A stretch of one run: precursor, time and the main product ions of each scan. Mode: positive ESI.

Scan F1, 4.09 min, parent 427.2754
Dominant (>50%): 161.123, 305.139, 354.249, 355.262, 389.276, 390.270, 425.179 | Major (20-50%): 105.004, 117.092, 121.082, 147.119, 154.096, 162.138, 177.114, 198.138, 199.153, 246.122, 247.097, 265.979, 312.200, 334.232, 391.276, 400.159, 407.264, 415.736, 424.753, 425.253, 425.289

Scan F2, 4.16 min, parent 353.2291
Dominant (>50%): 353.232 | Major (20-50%): 351.231 | Minor (5-20%): 133.092, 155.077, 159.101, 173.111, 177.136, 185.131, 192.186, 199.137, 211.148, 229.127, 241.086, 270.930, 292.147, 301.236, 305.219, 306.225, 308.098, 309.189, 315.107, 325.259, 331.080, 333.203, 334.230, 336.146, 342.140, 351.148

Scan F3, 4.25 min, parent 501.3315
Dominant (>50%): 501.336 | Major (20-50%): 483.322 | Minor (5-20%): 124.097, 142.030, 151.152, 182.088, 264.128, 298.857, 315.211, 317.128, 356.243, 443.334, 445.233, 451.094, 458.306, 458.330, 463.322, 481.304, 498.324, 499.210, 499.268, 499.322, 499.368 | Trace (<5%): 313.119, 380.312, 409.844, 453.159, 459.217

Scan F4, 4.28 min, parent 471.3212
Dominant (>50%): 471.318 | Major (20-50%): 435.300, 453.314 | Minor (5-20%): 84.082, 135.082, 143.106, 191.098, 194.118, 206.118, 223.129, 242.066, 273.183, 330.140, 333.155, 345.125, 365.165, 367.156, 379.257, 394.137, 401.207, 404.751, 436.297, 447.146, 454.309, 468.213, 468.318, 469.239, 469.286

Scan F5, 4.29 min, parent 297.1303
Dominant (>50%): 297.131 | Minor (5-20%): 127.063, 141.072, 149.060, 169.064, 215.138, 237.113, 238.116, 279.138 | Trace (<5%): 95.088, 97.102, 99.084, 119.088, 134.068, 142.158, 166.086, 170.106, 215.070, 217.162, 219.106, 223.116, 243.997, 257.262, 286.140, 286.708, 287.052, 295.168, 295.210

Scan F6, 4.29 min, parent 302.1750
Dominant (>50%): 112.075, 169.063, 243.148, 302.172 | Major (20-50%): 86.096, 123.043, 164.109, 166.083, 178.123, 179.129, 215.070, 227.125, 237.196, 265.181, 283.189, 284.709, 285.197, 300.157 | Minor (5-20%): 124.903, 133.071, 136.076, 139.079, 147.116, 165.131, 188.085, 199.149, 200.136, 203.180

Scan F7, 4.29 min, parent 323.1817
Dominant (>50%): 323.185 | Minor (5-20%): 93.072, 119.083, 120.035, 123.081, 159.094, 169.122, 171.139, 195.178, 197.116, 201.054, 204.093, 215.149, 242.190, 243.126, 252.991, 257.210, 262.164, 274.923, 279.040, 285.205, 286.117, 301.100, 301.307, 305.666, 314.177, 319.692, 321.251

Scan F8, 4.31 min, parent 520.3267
Dominant (>50%): 520.326 | Major (20-50%): 485.372 | Minor (5-20%): 83.052, 84.078, 120.083, 130.107, 133.081, 135.119, 159.106, 177.111, 178.140, 191.081, 226.109, 239.180, 273.151, 304.155, 309.154, 323.194, 337.260, 361.237, 388.281, 418.324, 454.275, 459.187, 502.341, 503.307, 518.236, 518.276

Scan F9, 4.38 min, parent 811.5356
Dominant (>50%): 353.247, 389.270, 407.279 | Major (20-50%): 335.238, 369.243, 371.257, 387.254, 405.264 | Minor (5-20%): 227.143, 243.139, 245.155, 271.168, 297.182, 307.242, 323.237, 333.225, 336.241, 351.232, 354.250, 370.248, 372.267, 388.262, 390.270, 406.266, 408.284, 811.540 | Trace (<5%): 213.165, 308.249

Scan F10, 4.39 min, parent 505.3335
Dominant (>50%): 505.332 | Minor (5-20%): 503.343 | Trace (<5%): 89.061, 111.086, 129.028, 138.088, 139.108, 148.054, 157.104, 165.063, 177.069, 185.131, 190.089, 221.128, 227.111, 289.160, 321.191, 333.201, 343.174, 349.239, 373.183, 447.494, 449.277, 461.229, 462.179, 462.230, 502.254, 503.309

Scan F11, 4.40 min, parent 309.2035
Dominant (>50%): 307.243, 309.201 | Minor (5-20%): 109.067, 115.005, 123.080, 149.137, 163.148, 172.016, 185.063, 189.008, 213.986, 225.211, 230.868, 239.061, 239.186, 264.223, 267.103, 267.170, 282.015, 295.249, 296.127, 298.177, 304.816, 307.163 | Trace (<5%): 138.090, 215.220, 285.131

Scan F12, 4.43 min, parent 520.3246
Dominant (>50%): 520.328 | Major (20-50%): 148.065, 518.346 | Minor (5-20%): 102.053, 145.101, 147.123, 163.117, 169.110, 185.132, 192.084, 213.166, 227.186, 258.163, 309.260, 309.291, 310.265, 326.272, 351.242, 353.248, 355.268, 392.277, 441.221, 461.212, 481.145, 485.298, 485.376, 508.191, 518.312

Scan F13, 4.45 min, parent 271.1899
Dominant (>50%): 271.190 | Minor (5-20%): 86.097, 87.101, 108.959, 125.098, 131.080, 132.098, 136.965, 159.941, 162.136, 186.085, 207.123, 215.148, 217.065, 225.133, 229.226, 232.104, 237.897, 238.102, 241.157, 242.076, 243.903, 253.103, 253.130, 257.162, 259.093, 262.146

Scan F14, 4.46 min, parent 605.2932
Dominant (>50%): 133.087, 289.153 | Major (20-50%): 89.060, 102.068, 148.077, 166.087, 232.135, 291.167, 605.286 | Minor (5-20%): 159.101, 168.110, 169.063, 178.117, 188.108, 215.020, 225.186, 229.142, 261.158, 272.159, 287.145, 295.153, 297.150, 311.189, 350.650, 396.016, 397.190, 434.272, 602.250

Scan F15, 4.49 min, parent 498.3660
Dominant (>50%): 398.342 | Major (20-50%): 399.352, 496.311 | Minor (5-20%): 78.885, 87.045, 99.083, 114.080, 120.080, 135.079, 193.098, 219.134, 224.128, 233.177, 234.983, 242.214, 252.175, 255.213, 256.213, 262.115, 280.948, 295.194, 366.134, 371.217, 380.336, 416.679, 437.191, 447.911, 481.247

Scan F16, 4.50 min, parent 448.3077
Dominant (>50%): 448.302 | Major (20-50%): 175.148, 309.258, 355.260, 430.288 | Minor (5-20%): 107.087, 153.037, 183.118, 189.168, 199.145, 207.120, 209.115, 213.165, 269.222, 313.201, 313.309, 319.240, 336.144, 337.244, 356.235, 373.272, 374.147, 383.271, 387.215, 412.285, 431.269, 431.298, 446.296

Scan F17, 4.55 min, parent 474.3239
Dominant (>50%): 472.306 | Major (20-50%): 455.296, 456.308 | Minor (5-20%): 119.087, 131.085, 140.102, 143.108, 149.098, 185.133, 217.123, 219.141, 219.189, 221.138, 225.133, 237.125, 271.113, 349.219, 367.176, 402.306, 410.304, 429.992, 436.285, 438.304, 439.296, 447.182, 454.303, 471.303, 472.255

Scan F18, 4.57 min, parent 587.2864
Dominant (>50%): 299.140, 587.282 | Major (20-50%): 300.141 | Minor (5-20%): 102.069, 144.087, 146.093, 155.101, 177.117, 220.098, 221.140, 239.120, 240.120, 255.155, 262.007, 262.121, 297.124, 299.200, 369.128, 381.668, 434.067, 462.165, 484.591, 523.176, 525.208, 558.698, 584.282, 584.315, 585.284

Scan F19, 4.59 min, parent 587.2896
Dominant (>50%): 299.138, 587.287 | Minor (5-20%): 177.114, 188.107, 199.123, 300.146, 346.228, 357.933, 430.255, 558.017, 585.276 | Trace (<5%): 102.069, 154.025, 155.102, 186.128, 198.108, 245.129, 318.161, 322.162, 346.156, 357.159, 394.055, 422.305, 527.272, 554.385, 578.532, 585.165, 585.377

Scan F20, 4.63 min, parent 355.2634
Dominant (>50%): 355.264 | Minor (5-20%): 119.085, 143.091, 147.121, 149.135, 158.936, 159.118, 161.135, 171.115, 194.135, 213.163, 245.159, 259.170, 261.185, 337.247, 353.172, 353.222, 353.250 | Trace (<5%): 97.065, 123.043, 127.077, 135.121, 169.103, 177.144, 187.138, 247.176, 277.166, 303.164

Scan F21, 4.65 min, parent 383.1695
Dominant (>50%): 381.186, 383.164 | Minor (5-20%): 121.102, 147.116, 179.140, 321.176, 365.315, 381.303 | Trace (<5%): 124.072, 150.108, 187.109, 203.103, 213.125, 251.147, 257.181, 261.146, 262.165, 263.122, 263.173, 269.044, 270.033, 291.102, 294.009, 301.222, 354.105, 363.299, 367.224, 380.950

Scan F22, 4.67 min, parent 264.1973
Dominant (>50%): 121.066, 138.091, 264.195 | Major (20-50%): 242.136 | Minor (5-20%): 81.075, 99.083, 105.046, 122.068, 125.857, 127.111, 135.992, 139.103, 146.102, 159.028, 189.037, 197.105, 204.069, 211.067, 215.123, 219.908, 222.189, 225.122, 233.113, 252.080 | Trace (<5%): 138.963, 149.832, 245.189

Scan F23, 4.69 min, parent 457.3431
Dominant (>50%): 457.343 | Minor (5-20%): 119.088, 325.253, 371.252, 455.230 | Trace (<5%): 80.055, 97.100, 126.942, 132.076, 171.098, 172.123, 184.126, 202.107, 207.106, 234.158, 235.135, 239.177, 274.222, 278.231, 279.128, 286.066, 297.129, 301.171, 335.184, 405.238, 412.145, 424.209, 432.140

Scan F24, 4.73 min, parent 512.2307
Dominant (>50%): 461.220 | Major (20-50%): 443.219, 489.219, 510.323 | Minor (5-20%): 87.043, 95.052, 129.071, 145.100, 160.076, 199.081, 200.081, 224.081, 237.198, 249.189, 275.226, 292.099, 315.688, 319.274, 372.140, 377.173, 425.194, 444.207, 445.230, 463.243, 467.097, 475.170, 490.214, 510.247

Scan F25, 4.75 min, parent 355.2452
Dominant (>50%): 355.249 | Minor (5-20%): 105.065, 301.177 | Trace (<5%): 107.087, 111.080, 119.087, 133.105, 134.076, 145.016, 147.120, 161.117, 179.109, 186.110, 187.145, 221.153, 230.113, 242.087, 243.213, 247.172, 273.023, 294.367, 316.144, 317.181, 326.284, 338.233, 348.104, 348.196, 353.229

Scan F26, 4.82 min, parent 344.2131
Dominant (>50%): 344.212 | Major (20-50%): 285.202 | Minor (5-20%): 140.161, 146.059, 147.054, 170.093, 172.041, 185.071, 198.098, 253.133, 286.198, 325.249 | Trace (<5%): 119.062, 159.073, 166.062, 199.090, 232.137, 253.814, 334.715

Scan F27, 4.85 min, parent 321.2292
Dominant (>50%): 171.138 | Major (20-50%): 137.060 | Minor (5-20%): 172.142, 319.301 | Trace (<5%): 81.070, 85.059, 88.075, 89.060, 95.082, 108.088, 109.110, 119.083, 123.118, 125.015, 127.108, 141.166, 171.078, 173.140, 183.140, 196.108, 231.142, 231.176, 243.194, 257.261, 258.138, 300.179, 301.185, 319.119

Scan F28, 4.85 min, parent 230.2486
Dominant (>50%): 230.247 | Minor (5-20%): 81.070, 125.974, 156.094, 173.085, 183.142, 185.093, 212.243, 216.254 | Trace (<5%): 174.189, 179.138

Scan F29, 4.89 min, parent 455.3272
Dominant (>50%): 455.327 | Minor (5-20%): 437.314, 438.320 | Trace (<5%): 123.093, 149.105, 171.136, 191.151, 281.203, 313.229, 339.243, 340.250, 365.294, 391.306, 392.316, 393.325, 394.328, 413.264, 419.302, 420.296, 437.250, 439.300, 439.328, 453.258

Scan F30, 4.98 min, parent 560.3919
Dominant (>50%): 171.138 | Major (20-50%): 558.385 | Minor (5-20%): 89.061, 133.086, 172.143, 541.357, 542.360 | Trace (<5%): 177.112, 215.164, 221.139, 265.166, 303.209, 543.362, 560.387

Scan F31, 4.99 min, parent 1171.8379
Dominant (>50%): 355.265, 373.275, 391.285, 781.560 | Major (20-50%): 337.254, 356.265, 374.277, 392.288, 782.564 | Minor (5-20%): 338.256, 783.569 | Trace (<5%): 173.134, 191.145, 199.151, 203.142, 207.139, 213.163, 227.180, 241.161, 247.168, 259.171, 261.185, 319.244, 357.274, 375.284, 393.292, 413.271, 784.570

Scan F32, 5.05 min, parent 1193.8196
Dominant (>50%): 413.267 | Major (20-50%): 414.271, 803.543 | Minor (5-20%): 804.546 | Trace (<5%): 391.282, 415.273, 431.278, 605.397, 605.901, 606.402, 805.549

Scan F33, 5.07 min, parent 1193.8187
Dominant (>50%): 413.267 | Major (20-50%): 414.270, 803.542 | Minor (5-20%): 804.546 | Trace (<5%): 391.286, 415.274, 431.278, 605.397, 605.899, 606.404, 805.549

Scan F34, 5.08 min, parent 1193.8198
Dominant (>50%): 413.267 | Major (20-50%): 414.271, 803.545 | Minor (5-20%): 804.548 | Trace (<5%): 391.286, 415.274, 431.278, 605.396, 605.900, 606.402, 805.552

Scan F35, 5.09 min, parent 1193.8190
Dominant (>50%): 413.267 | Major (20-50%): 414.270, 803.543 | Minor (5-20%): 804.546 | Trace (<5%): 411.252, 415.274, 431.275, 432.279, 605.395, 605.899, 805.549

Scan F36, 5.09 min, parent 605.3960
Dominant (>50%): 605.398 | Major (20-50%): 355.259, 401.251, 409.251, 410.257, 418.257, 427.214, 445.225, 447.241, 603.384 | Minor (5-20%): 145.100, 171.119, 309.258, 337.253, 373.278, 392.249, 392.748, 400.244, 401.757, 409.752, 410.752, 411.239, 426.253, 428.223, 429.236, 446.229, 448.245, 603.882

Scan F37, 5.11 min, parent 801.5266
Dominant (>50%): 411.251 | Major (20-50%): 412.254, 413.266 | Minor (5-20%): 391.284, 414.270 | Trace (<5%): 309.258, 355.264, 371.257, 372.263, 373.274, 374.277, 392.289, 407.299, 408.309, 409.253, 409.755, 415.273, 426.253, 429.262, 431.277, 445.225, 603.380, 603.882, 604.389, 604.890, 605.396, 799.511, 801.528

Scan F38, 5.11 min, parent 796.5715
Dominant (>50%): 411.251 | Major (20-50%): 371.258, 389.269, 406.295 | Minor (5-20%): 309.258, 325.253, 353.248, 355.264, 372.262, 373.272, 390.272, 391.284, 407.300, 408.310, 412.255, 413.266, 603.381 | Trace (<5%): 326.256, 335.238, 392.288, 409.249, 426.253, 426.755, 427.217, 445.226, 602.374, 603.883, 604.387

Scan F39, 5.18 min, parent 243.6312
Dominant (>50%): 223.117, 232.122 | Major (20-50%): 113.968, 184.167, 213.093, 241.132 | Minor (5-20%): 81.069, 111.124, 121.102, 124.120, 157.093, 160.132, 163.159, 176.078, 180.179, 188.081, 195.090, 201.157, 204.110, 207.121, 213.033, 221.094, 222.059, 230.081, 231.051, 233.072, 240.104, 241.110

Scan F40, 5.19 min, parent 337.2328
Dominant (>50%): 337.237 | Minor (5-20%): 93.069, 268.259 | Trace (<5%): 81.070, 83.092, 97.067, 107.052, 133.084, 137.129, 151.101, 160.123, 171.124, 177.171, 222.229, 261.085, 263.810, 265.166, 265.191, 277.140, 289.688, 295.245, 317.187, 319.184, 323.228, 324.052, 335.130, 335.161, 335.236

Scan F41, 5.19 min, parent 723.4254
Dominant (>50%): 411.251 | Major (20-50%): 337.235, 412.252 | Minor (5-20%): 279.237, 338.240, 413.266 | Trace (<5%): 119.087, 131.091, 141.091, 150.862, 297.248, 315.254, 332.273, 335.161, 335.220, 339.244, 370.247, 371.255, 389.271, 390.273, 391.272, 405.168, 414.267, 427.206, 437.190, 713.613, 721.315, 721.435

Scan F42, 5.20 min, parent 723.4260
Dominant (>50%): 411.250 | Major (20-50%): 337.233, 412.254 | Minor (5-20%): 338.243, 413.260 | Trace (<5%): 168.081, 332.200, 335.159, 335.218, 336.171, 336.209, 372.254, 374.280, 389.270, 390.273, 391.257, 391.294, 392.289, 407.295, 409.109, 410.223, 429.259, 430.258, 437.195, 443.198, 445.228, 721.310, 721.392

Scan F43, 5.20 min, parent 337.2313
Dominant (>50%): 335.165 | Major (20-50%): 81.069, 93.075, 95.087, 109.027, 151.091, 185.153, 239.072, 251.254, 281.210, 321.176, 335.217, 335.269 | Minor (5-20%): 165.098, 202.161, 212.149, 277.148, 289.213, 302.206, 319.201

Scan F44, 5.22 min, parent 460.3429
Dominant (>50%): 460.342 | Minor (5-20%): 107.089, 135.114, 149.096, 176.150, 207.178, 265.182, 325.193, 373.135, 391.148, 392.156, 408.212, 440.840 | Trace (<5%): 202.197, 227.146, 245.161, 247.109, 255.292, 337.264, 338.123, 339.029, 355.266, 356.132, 371.252, 396.164, 409.353, 425.298, 444.336

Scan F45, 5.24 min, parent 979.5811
Dominant (>50%): 564.332, 689.414 | Major (20-50%): 565.329, 566.340, 690.422 | Minor (5-20%): 164.075, 180.102, 343.117, 343.163, 344.173, 357.153, 445.226, 506.320, 520.348, 547.322, 548.337, 591.320, 592.310, 669.333, 689.324, 691.433, 700.323, 711.403, 712.397, 729.412, 854.497, 855.500, 979.578

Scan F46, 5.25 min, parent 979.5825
Dominant (>50%): 564.335, 689.418 | Major (20-50%): 565.346, 690.419 | Minor (5-20%): 181.131, 269.149, 336.169, 343.174, 353.201, 357.146, 486.297, 487.335, 506.321, 546.315, 547.333, 548.350, 566.347, 567.347, 591.318, 593.335, 691.425, 699.399, 722.044, 836.505, 979.570 | Trace (<5%): 479.056, 650.322, 651.380

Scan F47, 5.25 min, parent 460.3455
Dominant (>50%): 460.344 | Major (20-50%): 391.148 | Minor (5-20%): 86.099, 89.059, 165.092, 177.127, 189.119, 209.131, 217.120, 232.779, 233.166, 253.198, 266.179, 298.239, 301.214, 325.194, 373.132, 374.138, 390.279, 407.211, 409.154, 414.164, 415.158, 442.339, 443.338, 444.340, 451.777, 458.285

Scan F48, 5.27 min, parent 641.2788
Dominant (>50%): 639.298, 641.279 | Major (20-50%): 259.171, 581.265, 582.260 | Minor (5-20%): 128.062, 129.072, 133.087, 135.078, 137.124, 145.101, 169.108, 199.151, 200.154, 201.163, 260.175, 313.273, 315.208, 325.200, 339.190, 413.896, 521.237, 522.250, 544.367, 583.256, 594.227, 606.448, 639.144

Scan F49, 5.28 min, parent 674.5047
Dominant (>50%): 131.074, 175.140, 674.501 | Major (20-50%): 100.092, 117.091, 125.133, 161.141, 191.121, 203.138, 215.076, 243.122, 302.201, 304.116, 357.141, 422.210, 432.282, 462.250, 487.303, 492.195, 495.293, 513.139, 551.213, 568.826, 577.382, 627.284, 641.591, 659.509, 671.424

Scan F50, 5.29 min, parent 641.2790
Dominant (>50%): 639.305, 641.278 | Major (20-50%): 199.148, 259.171 | Minor (5-20%): 79.057, 129.072, 131.085, 157.103, 217.162, 257.192, 313.273, 323.257, 341.169, 354.135, 459.243, 461.213, 462.214, 519.252, 521.264, 579.294, 580.287, 581.249, 581.287, 582.246, 639.361 | Trace (<5%): 460.235, 583.311, 639.020

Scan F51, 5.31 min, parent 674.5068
Dominant (>50%): 117.090, 674.500 | Major (20-50%): 89.061, 233.176, 657.491 | Minor (5-20%): 87.048, 90.055, 101.098, 118.094, 167.180, 176.127, 207.181, 213.129, 216.129, 278.146, 290.215, 349.184, 357.144, 358.143, 370.095, 560.827, 579.219, 595.831, 602.007, 632.327, 637.194, 658.496, 671.308

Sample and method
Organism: Homo sapiens
MS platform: maXis
Study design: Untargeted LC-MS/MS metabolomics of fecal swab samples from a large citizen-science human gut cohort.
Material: feces
Clinical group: unhealthy (not otherwise specified)
Extract: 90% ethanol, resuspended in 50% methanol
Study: AmericanGut3K dataset
Accession: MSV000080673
